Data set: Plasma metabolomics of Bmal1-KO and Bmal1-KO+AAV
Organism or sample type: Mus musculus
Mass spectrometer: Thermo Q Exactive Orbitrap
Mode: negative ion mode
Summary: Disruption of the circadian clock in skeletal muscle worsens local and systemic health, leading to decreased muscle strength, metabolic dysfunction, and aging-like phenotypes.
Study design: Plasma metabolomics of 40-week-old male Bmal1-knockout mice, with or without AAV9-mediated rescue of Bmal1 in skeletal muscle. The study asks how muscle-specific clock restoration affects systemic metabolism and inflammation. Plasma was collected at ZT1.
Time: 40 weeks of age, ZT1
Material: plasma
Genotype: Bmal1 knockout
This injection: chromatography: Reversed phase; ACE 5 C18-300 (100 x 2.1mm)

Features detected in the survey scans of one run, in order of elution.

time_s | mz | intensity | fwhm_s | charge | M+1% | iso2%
46 | 79.956 | 3.5e5 | 2 | - | - | -
46 | 491.726 | 3.3e5 | 1 | - | - | -
46 | 348.724 | 3.1e5 | 3 | - | - | -
46 | 547.688 | 2.9e5 | 1 | - | - | -
46 | 591.669 | 2.5e5 | 1 | - | - | -
46 | 195.811 | 2.4e5 | 1 | - | - | -
46 | 549.686 | 1.4e5 | 2 | - | - | -
46 | 649.628 | 1.4e5 | 1 | - | - | -
46 | 132.030 | 1.2e5 | 2 | - | - | -
46 | 473.756 | 6.5e5 | 1 | - | - | -
46 | 127.051 | 6.0e5 | 2 | - | - | -
46 | 413.800 | 6.0e5 | 2 | - | - | -
46 | 332.750 | 5.4e5 | 2 | - | - | -
46 | 475.753 | 5.4e5 | 1 | - | - | -
46 | 431.771 | 5.1e5 | 2 | - | - | -
46 | 173.009 | 4.6e5 | 3 | - | - | -
46 | 230.810 | 4.4e5 | 4 | - | - | -
46 | 494.810 | 4.0e5 | 2 | - | - | -
46 | 434.855 | 3.9e5 | 2 | - | - | -
46 | 489.730 | 3.8e5 | 1 | - | - | -
46 | 429.774 | 3.7e5 | 1 | - | - | -
46 | 496.808 | 3.6e5 | 1 | - | - | -
46 | 189.004 | 3.4e5 | 3 | - | - | -
46 | 433.768 | 3.3e5 | 1 | - | - | -
46 | 492.814 | 3.2e5 | 1 | - | - | -
46 | 224.049 | 3.0e5 | 2 | - | - | -
46 | 589.673 | 3.0e5 | 1 | - | - | -
46 | 471.758 | 2.9e5 | 2 | - | - | -
46 | 552.768 | 2.9e5 | 2 | - | - | -
46 | 531.714 | 2.8e5 | 1 | - | - | -
46 | 253.009 | 2.7e5 | 4 | - | - | -
46 | 361.832 | 1.5e5 | 1 | - | - | -
46 | 564.783 | 1.2e5 | 1 | - | - | -
46 | 417.794 | 7.5e5 | 2 | - | - | -
46 | 378.893 | 6.3e5 | 2 | - | - | -
46 | 371.815 | 4.7e5 | 2 | - | - | -
46 | 181.038 | 4.4e5 | 2 | - | - | -
46 | 438.848 | 4.3e5 | 2 | - | - | -
46 | 346.924 | 4.2e5 | 2 | - | - | -
46 | 313.857 | 3.8e5 | 1 | - | - | -
46 | 255.898 | 3.7e5 | 1 | - | - | -
46 | 568.740 | 3.6e5 | 1 | - | - | -
46 | 209.081 | 3.4e5 | 1 | - | - | -
46 | 172.852 | 3.0e5 | 2 | - | - | -
46 | 128.035 | 1.7e5 | 4 | - | - | -
46 | 612.724 | 1.5e5 | 1 | - | - | -
46 | 146.059 | 1.4e5 | 1 | - | - | -
46 | 436.851 | 6.4e5 | 1 | - | - | -
46 | 301.877 | 5.9e5 | 2 | - | - | -
46 | 330.949 | 4.2e5 | 2 | - | - | -
46 | 271.005 | 4.1e5 | 1 | - | - | -
46 | 243.918 | 4.0e5 | 1 | - | - | -
46 | 233.043 | 3.8e5 | 2 | - | - | -
46 | 322.931 | 3.5e5 | 2 | - | - | -
46 | 257.896 | 3.0e5 | 1 | - | - | -
46 | 336.909 | 2.9e5 | 1 | - | - | -
46 | 199.936 | 2.7e5 | 1 | - | - | -
46 | 290.963 | 1.9e5 | 1 | - | - | -
46 | 328.962 | 1.8e5 | 1 | - | - | -
46 | 185.959 | 1.6e5 | 1 | - | - | -
47 | 376.895 | 7.3e5 | 1 | - | - | -
47 | 197.940 | 6.7e5 | 2 | - | - | -
47 | 231.027 | 5.9e5 | 3 | - | - | -
47 | 348.921 | 4.8e5 | 2 | - | - | -
47 | 286.059 | 4.0e5 | 3 | - | - | -
47 | 157.008 | 3.9e5 | 2 | - | - | -
47 | 452.825 | 3.7e5 | 2 | - | - | -
47 | 380.890 | 3.5e5 | 1 | - | - | -
47 | 554.766 | 3.5e5 | 2 | - | - | -
47 | 454.824 | 3.3e5 | 1 | - | - | -
47 | 184.831 | 1.9e5 | 5 | - | - | -
47 | 211.002 | 4.6e5 | 3 | - | - | -
47 | 315.853 | 3.8e5 | 2 | - | - | -
47 | 182.834 | 3.2e5 | 2 | - | - | -
47 | 96.969 | 2.9e5 | 1 | - | - | -
47 | 105.019 | 1.6e5 | 1 | - | - | -
47 | 199.019 | 7.4e5 | 2 | - | - | -
47 | 245.042 | 5.7e5 | 5 | - | - | -
47 | 570.740 | 1.8e5 | 2 | - | - | -
47 | 229.012 | 5.7e5 | 3 | - | - | -
47 | 249.019 | 4.4e5 | 3 | - | - | -
47 | 209.030 | 3.8e5 | 3 | - | - | -
47 | 277.033 | 2.6e5 | 2 | - | - | -
47 | 196.054 | 4.5e5 | 2 | - | - | -
47 | 259.039 | 4.1e5 | 2 | - | - | -
47 | 334.912 | 3.3e5 | 2 | - | - | -
47 | 133.014 | 3.2e5 | 2 | - | - | -
47 | 510.784 | 3.0e5 | 1 | - | - | -
47 | 512.781 | 1.6e5 | 2 | - | - | -
47 | 183.006 | 1.3e5 | 2 | - | - | -
48 | 205.052 | 3.9e5 | 3 | - | - | -
48 | 547.168 | 3.9e5 | 1 | - | - | -
48 | 163.018 | 1.6e5 | 2 | - | - | -
48 | 71.013 | 7.9e5 | 4 | - | - | -
48 | 103.003 | 6.9e5 | 4 | - | - | -
48 | 182.950 | 6.4e5 | 4 | - | - | -
48 | 187.038 | 5.8e5 | 2 | - | - | -
48 | 281.004 | 5.8e5 | 3 | - | - | -
48 | 145.014 | 4.8e5 | 3 | - | - | -
48 | 498.639 | 3.3e5 | 1 | - | - | -
48 | 154.928 | 2.9e5 | 2 | - | - | -
48 | 564.585 | 2.8e5 | 5 | - | - | -
48 | 826.368 | 2.7e5 | 1 | - | - | -
48 | 403.082 | 2.6e5 | 1 | - | - | -
48 | 534.580 | 1.4e5 | 5 | - | - | -
48 | 401.858 | 1.1e5 | 2 | - | - | -
48 | 558.593 | 5.0e5 | 6 | - | - | -
48 | 243.025 | 4.4e5 | 2 | - | - | -
48 | 240.033 | 3.9e5 | 3 | - | - | -
48 | 425.064 | 3.2e5 | 2 | - | - | -
48 | 812.393 | 2.2e5 | 4 | - | - | -
48 | 536.578 | 1.3e5 | 1 | - | - | -
48 | 527.900 | 3.5e5 | 2 | - | - | -
48 | 583.860 | 3.3e5 | 1 | - | - | -
48 | 283.945 | 2.9e5 | 2 | - | - | -
48 | 285.942 | 2.8e5 | 1 | - | - | -
48 | 411.983 | 2.7e5 | 2 | - | - | -
48 | 274.988 | 2.4e5 | 2 | - | - | -
48 | 275.055 | 2.1e5 | 2 | - | - | -
48 | 138.921 | 1.2e5 | 2 | - | - | -
48 | 599.835 | 1.2e5 | 2 | - | - | -
48 | 352.028 | 7.3e5 | 2 | - | - | -
48 | 465.948 | 5.6e5 | 3 | - | - | -
48 | 585.859 | 3.4e5 | 1 | - | - | -
48 | 469.942 | 3.2e5 | 3 | - | - | -
48 | 210.954 | 2.9e5 | 3 | - | - | -
48 | 162.049 | 2.6e5 | 4 | - | - | -
48 | 541.878 | 2.5e5 | 1 | - | - | -
48 | 184.946 | 2.5e5 | 2 | - | - | -
48 | 620.547 | 2.3e5 | 1 | - | - | -
48 | 636.519 | 2.3e5 | 2 | - | - | -
48 | 632.524 | 1.2e5 | 1 | - | - | -
49 | 467.944 | 6.9e5 | 2 | - | - | -
49 | 578.561 | 6.1e5 | 5 | - | - | -
49 | 225.986 | 4.6e5 | 2 | - | - | -
49 | 199.969 | 4.4e5 | 3 | - | - | -
49 | 532.581 | 2.3e5 | 2 | - | - | -
49 | 481.921 | 2.0e5 | 2 | - | - | -
49 | 204.004 | 3.9e5 | 4 | - | - | -
49 | 506.626 | 2.6e5 | 2 | - | - | -
49 | 217.361 | 2.3e5 | 2 | - | - | -
49 | 643.818 | 2.1e5 | 1 | - | - | -
49 | 90.027 | 1.9e5 | 3 | - | - | -
49 | 824.374 | 1.7e5 | 1 | - | - | -
49 | 348.724 | 9.1e4 | 3 | - | - | -
49 | 525.903 | 4.5e5 | 2 | - | - | -
49 | 279.089 | 3.9e5 | 2 | - | - | -
49 | 214.710 | 3.4e5 | 1 | - | - | -
49 | 523.906 | 2.9e5 | 1 | - | - | -
49 | 810.396 | 2.2e5 | 4 | - | - | -
49 | 181.061 | 2.0e5 | 3 | - | - | -
49 | 483.918 | 1.7e5 | 2 | - | - | -
49 | 343.901 | 1.6e5 | 1 | - | - | -
49 | 828.367 | 1.5e5 | 2 | - | - | -
49 | 227.984 | 1.5e5 | 2 | - | - | -
49 | 119.947 | 7.1e5 | 3 | - | - | -
49 | 120.012 | 4.7e5 | 2 | - | - | -
49 | 272.054 | 3.9e5 | 3 | - | - | -
49 | 220.983 | 3.0e5 | 2 | - | - | -
49 | 166.044 | 2.0e5 | 2 | - | - | -
49 | 692.482 | 1.7e5 | 3 | - | - | -
49 | 125.024 | 1.6e5 | 1 | - | - | -
49 | 641.819 | 1.6e5 | 1 | - | - | -
49 | 154.062 | 4.7e5 | 7 | - | - | -
49 | 171.006 | 2.7e5 | 2 | - | - | -
49 | 354.151 | 2.2e5 | 2 | - | - | -
49 | 175.085 | 1.6e5 | 3 | - | - | -
49 | 479.855 | 1.6e5 | 2 | - | - | -
49 | 260.054 | 1.4e5 | 2 | - | - | -
49 | 298.114 | 1.3e5 | 2 | - | - | -
49 | 157.062 | 1.2e5 | 1 | - | - | -
50 | 258.056 | 8.0e5 | 5 | - | - | -
50 | 407.919 | 5.6e5 | 3 | - | - | -
50 | 322.083 | 5.4e5 | 2 | - | - | -
50 | 523.837 | 3.0e5 | 2 | - | - | -
50 | 235.062 | 2.9e5 | 2 | - | - | -
50 | 525.834 | 2.8e5 | 2 | - | - | -
50 | 351.958 | 2.6e5 | 3 | - | - | -
50 | 121.944 | 2.5e5 | 2 | - | - | -
50 | 467.875 | 2.4e5 | 2 | - | - | -
50 | 365.935 | 2.4e5 | 3 | - | - | -
50 | 463.881 | 2.2e5 | 2 | - | - | -
50 | 250.093 | 2.2e5 | 3 | - | - | -
50 | 248.021 | 2.2e5 | 2 | - | - | -
50 | 363.938 | 2.1e5 | 3 | - | - | -
50 | 220.007 | 1.9e5 | 2 | - | - | -
50 | 541.809 | 1.9e5 | 3 | - | - | -
50 | 808.398 | 1.9e5 | 3 | - | - | -
50 | 344.101 | 1.8e5 | 1 | - | - | -
50 | 300.076 | 1.7e5 | 1 | - | - | -
50 | 794.421 | 1.7e5 | 4 | - | - | -
50 | 539.811 | 1.6e5 | 2 | - | - | -
50 | 280.103 | 1.6e5 | 2 | - | - | -
50 | 343.090 | 1.5e5 | 1 | - | - | -
50 | 156.967 | 1.4e5 | 2 | - | - | -
50 | 141.980 | 1.4e5 | 1 | - | - | -
50 | 483.850 | 1.3e5 | 1 | - | - | -
50 | 514.612 | 1.3e5 | 3 | - | - | -
50 | 302.101 | 5.3e5 | 2 | - | - | -
50 | 405.922 | 4.1e5 | 3 | - | - | -
50 | 465.878 | 3.6e5 | 3 | - | - | -
50 | 481.852 | 2.2e5 | 2 | - | - | -
50 | 634.523 | 1.8e5 | 4 | - | - | -
50 | 229.048 | 1.7e5 | 3 | - | - | -
50 | 421.896 | 1.5e5 | 3 | - | - | -
50 | 365.073 | 1.3e5 | 3 | - | - | -
50 | 366.005 | 1.3e5 | 2 | - | - | -
50 | 694.478 | 1.3e5 | 4 | - | - | -
50 | 521.839 | 1.3e5 | 2 | - | - | -
50 | 274.051 | 1.0e5 | 2 | - | - | -
50 | 638.517 | 1.0e5 | 1 | - | - | -
50 | 267.083 | 9.2e4 | 2 | - | - | -
50 | 315.093 | 5.4e5 | 2 | - | - | -
50 | 187.019 | 4.8e5 | 3 | - | - | -
50 | 307.114 | 4.1e5 | 3 | - | - | -
50 | 305.980 | 2.1e5 | 2 | - | - | -
50 | 618.550 | 1.6e5 | 3 | - | - | -
50 | 599.766 | 1.3e5 | 2 | - | - | -
50 | 796.419 | 1.2e5 | 3 | - | - | -
50 | 596.533 | 9.7e4 | 2 | - | - | -
50 | 189.042 | 9.6e4 | 2 | - | - | -
50 | 194.985 | 7.0e5 | 3 | - | - | -
50 | 377.085 | 4.6e5 | 3 | - | - | -
50 | 137.034 | 4.3e5 | 3 | - | - | -
50 | 115.004 | 3.7e5 | 2 | - | - | -
50 | 333.059 | 3.5e5 | 3 | - | - | -
50 | 160.061 | 2.7e5 | 3 | - | - | -
50 | 409.917 | 2.6e5 | 3 | - | - | -
50 | 423.893 | 2.3e5 | 3 | - | - | -
50 | 581.795 | 2.2e5 | 3 | - | - | -
50 | 583.792 | 1.9e5 | 1 | - | - | -
50 | 294.000 | 1.8e5 | 2 | - | - | -
50 | 252.944 | 1.7e5 | 2 | - | - | -
50 | 293.049 | 1.1e5 | 2 | - | - | -
50 | 177.971 | 1.1e5 | 3 | - | - | -
50 | 247.040 | 1.1e5 | 2 | - | - | -
50 | 641.751 | 1.0e5 | 2 | - | - | -
50 | 196.986 | 5.6e5 | 2 | - | - | -
50 | 142.998 | 4.6e5 | 2 | - | - | -
50 | 250.946 | 3.2e5 | 3 | - | - | -
50 | 198.983 | 2.0e5 | 2 | - | - | -
50 | 221.997 | 1.6e5 | 2 | - | - | -
50 | 178.975 | 1.2e5 | 1 | - | - | -
50 | 425.891 | 1.2e5 | 2 | - | - | -
50 | 368.861 | 1.2e5 | 1 | - | - | -
50 | 396.744 | 1.1e5 | 1 | - | - | -
50 | 454.703 | 1.0e5 | 4 | - | - | -
50 | 452.705 | 1.0e5 | 4 | - | - | -
50 | 566.581 | 1.0e5 | 1 | - | - | -
50 | 360.059 | 9.7e4 | 2 | - | - | -
51 | 201.053 | 2.4e5 | 2 | - | - | -
51 | 306.932 | 2.1e5 | 2 | - | - | -
51 | 212.023 | 1.7e5 | 3 | - | - | -
51 | 284.846 | 1.3e5 | 5 | - | - | -
51 | 286.843 | 1.3e5 | 3 | - | - | -
51 | 335.056 | 9.9e4 | 1 | - | - | -
51 | 639.754 | 9.4e4 | 2 | - | - | -
51 | 792.424 | 9.4e4 | 3 | - | - | -
51 | 317.065 | 9.3e4 | 2 | - | - | -
51 | 99.008 | 5.7e5 | 4 | - | - | -
51 | 148.944 | 2.5e5 | 5 | - | - | -
51 | 196.842 | 2.0e5 | 3 | - | - | -
51 | 186.861 | 1.4e5 | 3 | - | - | -
51 | 198.840 | 1.3e5 | 2 | - | - | -
51 | 111.020 | 1.3e5 | 2 | - | - | -
51 | 172.910 | 1.3e5 | 1 | - | - | -
51 | 308.906 | 1.3e5 | 2 | - | - | -
51 | 226.887 | 1.2e5 | 3 | - | - | -
51 | 193.991 | 1.0e5 | 3 | - | - | -
51 | 128.892 | 9.8e4 | 3 | - | - | -
51 | 244.040 | 8.5e4 | 2 | - | - | -
51 | 199.805 | 6.4e5 | 5 | - | - | -
51 | 276.832 | 6.0e5 | 6 | - | - | -
51 | 184.863 | 4.9e5 | 3 | - | - | -
51 | 308.098 | 2.2e5 | 3 | - | - | -
51 | 294.803 | 2.1e5 | 5 | - | - | -
51 | 310.903 | 1.8e5 | 2 | - | - | -
51 | 242.043 | 1.7e5 | 2 | - | - | -
51 | 201.802 | 1.5e5 | 4 | - | - | -
51 | 166.029 | 1.4e5 | 3 | - | - | -
51 | 379.082 | 1.4e5 | 3 | - | - | -
51 | 284.949 | 1.3e5 | 2 | - | - | -
51 | 572.570 | 9.9e4 | 4 | - | - | -
51 | 806.401 | 8.7e4 | 2 | - | - | -
51 | 164.836 | 3.1e5 | 3 | - | - | -
51 | 132.067 | 1.4e5 | 1 | - | - | -
51 | 394.747 | 1.2e5 | 3 | - | - | -
51 | 556.597 | 1.2e5 | 4 | - | - | -
51 | 140.010 | 4.5e5 | 3 | - | - | -
51 | 252.969 | 8.5e4 | 1 | - | - | -
52 | 308.930 | 6.2e5 | 3 | - | - | -
52 | 310.927 | 5.4e5 | 3 | - | - | -
52 | 351.056 | 1.8e5 | 2 | - | - | -
52 | 155.011 | 1.8e5 | 2 | - | - | -
52 | 276.947 | 1.6e5 | 3 | - | - | -
52 | 517.771 | 1.4e5 | 2 | - | - | -
52 | 448.827 | 1.4e5 | 2 | - | - | -
52 | 575.729 | 1.3e5 | 2 | - | - | -
52 | 348.883 | 1.3e5 | 3 | - | - | -
52 | 334.907 | 1.1e5 | 2 | - | - | -
52 | 156.830 | 1.0e5 | 2 | - | - | -
52 | 557.758 | 8.8e4 | 1 | - | - | -
52 | 152.048 | 7.6e5 | 3 | 1 | 5 | 37
52 | 146.947 | 6.7e5 | 6 | - | - | -
52 | 280.826 | 3.5e5 | 5 | - | - | -
52 | 330.912 | 3.5e5 | 2 | - | - | -
52 | 332.909 | 3.3e5 | 2 | - | - | -
52 | 312.924 | 1.6e5 | 2 | - | - | -
52 | 577.726 | 1.6e5 | 2 | - | - | -
52 | 204.905 | 1.4e5 | 4 | - | - | -
52 | 225.024 | 1.3e5 | 3 | - | - | -
52 | 445.835 | 1.3e5 | 2 | - | - | -
52 | 619.710 | 1.3e5 | 2 | - | - | -
52 | 100.004 | 1.3e5 | 6 | - | - | -
52 | 499.800 | 1.2e5 | 2 | - | - | -
52 | 250.972 | 1.2e5 | 2 | - | - | -
52 | 563.749 | 1.2e5 | 2 | - | - | -
52 | 326.901 | 1.1e5 | 1 | - | - | -
52 | 390.868 | 1.0e5 | 2 | - | - | -
52 | 506.785 | 9.6e4 | 2 | - | - | -
52 | 461.810 | 9.5e4 | 2 | - | - | -
52 | 242.790 | 8.7e4 | 3 | - | - | -
52 | 97.004 | 4.1e5 | 3 | - | - | -
52 | 288.928 | 3.9e5 | 3 | - | - | -
52 | 503.794 | 2.7e5 | 2 | - | - | -
52 | 327.921 | 2.6e5 | 2 | - | - | -
52 | 192.023 | 2.3e5 | 4 | - | - | -
52 | 561.752 | 2.0e5 | 2 | - | - | -
52 | 325.924 | 1.9e5 | 2 | - | - | -
52 | 222.867 | 1.8e5 | 6 | - | - | -
52 | 267.965 | 1.8e5 | 3 | - | - | -
52 | 329.918 | 1.4e5 | 2 | - | - | -
52 | 346.886 | 1.3e5 | 3 | - | - | -
52 | 521.764 | 1.2e5 | 2 | - | - | -
52 | 459.813 | 1.1e5 | 2 | - | - | -
52 | 388.871 | 1.0e5 | 2 | - | - | -
52 | 312.942 | 9.7e4 | 3 | - | - | -
52 | 565.906 | 9.5e4 | 1 | - | - | -
52 | 621.708 | 9.2e4 | 1 | - | - | -
52 | 324.904 | 9.0e4 | 2 | - | - | -
52 | 464.800 | 8.7e4 | 2 | - | - | -
52 | 290.925 | 2.9e5 | 3 | - | - | -
52 | 269.962 | 2.0e5 | 2 | - | - | -
52 | 443.838 | 1.8e5 | 2 | - | - | -
52 | 559.755 | 1.5e5 | 3 | - | - | -
52 | 288.858 | 1.5e5 | 5 | - | - | -
52 | 519.768 | 1.4e5 | 2 | - | - | -
52 | 282.983 | 1.4e5 | 3 | - | - | -
52 | 635.685 | 9.5e4 | 2 | - | - | -
52 | 450.824 | 9.1e4 | 3 | - | - | -
52 | 278.829 | 7.3e5 | 6 | - | - | -
52 | 220.871 | 4.9e5 | 6 | - | - | -
52 | 153.031 | 4.7e5 | 3 | - | - | -
52 | 110.970 | 2.7e5 | 6 | - | - | -
52 | 501.797 | 2.5e5 | 2 | - | - | -
52 | 237.014 | 1.5e5 | 3 | - | - | -
52 | 338.785 | 1.5e5 | 5 | - | - | -
52 | 292.806 | 1.4e5 | 4 | - | - | -
52 | 297.883 | 1.2e5 | 4 | - | - | -
52 | 162.077 | 1.2e5 | 2 | - | - | -
52 | 157.241 | 9.4e4 | 3 | - | - | -
52 | 352.762 | 9.2e4 | 4 | - | - | -
52 | 130.889 | 9.2e4 | 2 | - | - | -
52 | 441.841 | 8.8e4 | 2 | - | - | -
52 | 340.941 | 8.7e4 | 2 | - | - | -
53 | 152.002 | 7.5e5 | 3 | - | - | -
53 | 218.874 | 5.4e5 | 6 | - | - | -
53 | 505.791 | 1.4e5 | 3 | - | - | -
53 | 206.902 | 9.6e4 | 4 | - | - | -
53 | 264.861 | 9.4e4 | 2 | - | - | -
53 | 282.824 | 9.0e4 | 3 | - | - | -
53 | 296.801 | 1.1e5 | 3 | - | - | -
53 | 351.916 | 1.1e5 | 2 | - | - | -
53 | 230.899 | 1.1e5 | 2 | - | - | -
53 | 402.871 | 1.0e5 | 2 | - | - | -
53 | 82.954 | 3.6e5 | 3 | - | - | -
53 | 334.791 | 1.6e5 | 5 | - | - | -
53 | 174.046 | 5.0e5 | 2 | - | - | -
53 | 176.042 | 3.7e5 | 2 | - | - | -
53 | 336.788 | 2.5e5 | 5 | - | - | -
53 | 220.936 | 2.3e5 | 3 | - | - | -
53 | 118.931 | 1.4e5 | 9 | - | - | -
53 | 347.921 | 1.4e5 | 1 | - | - | -
53 | 288.952 | 1.2e5 | 2 | - | - | -
53 | 84.951 | 1.1e5 | 3 | - | - | -
53 | 254.981 | 1.1e5 | 3 | - | - | -
53 | 344.913 | 1.1e5 | 3 | - | - | -
53 | 280.892 | 1.1e5 | 2 | - | - | -
53 | 285.083 | 6.2e5 | 2 | 1 | 10 | -
53 | 106.022 | 4.0e5 | 3 | - | - | -
53 | 189.088 | 3.7e5 | 3 | - | - | -
53 | 215.361 | 2.0e5 | 2 | - | - | -
53 | 173.007 | 1.3e5 | 2 | - | - | -
53 | 278.895 | 1.3e5 | 2 | - | - | -
53 | 199.330 | 1.3e5 | 2 | - | - | -
53 | 291.960 | 1.3e5 | 2 | - | - | -
53 | 234.859 | 1.3e5 | 4 | - | - | -
53 | 168.033 | 1.1e5 | 2 | - | - | -
53 | 338.850 | 1.1e5 | 2 | - | - | -
53 | 236.845 | 1.0e5 | 3 | - | - | -
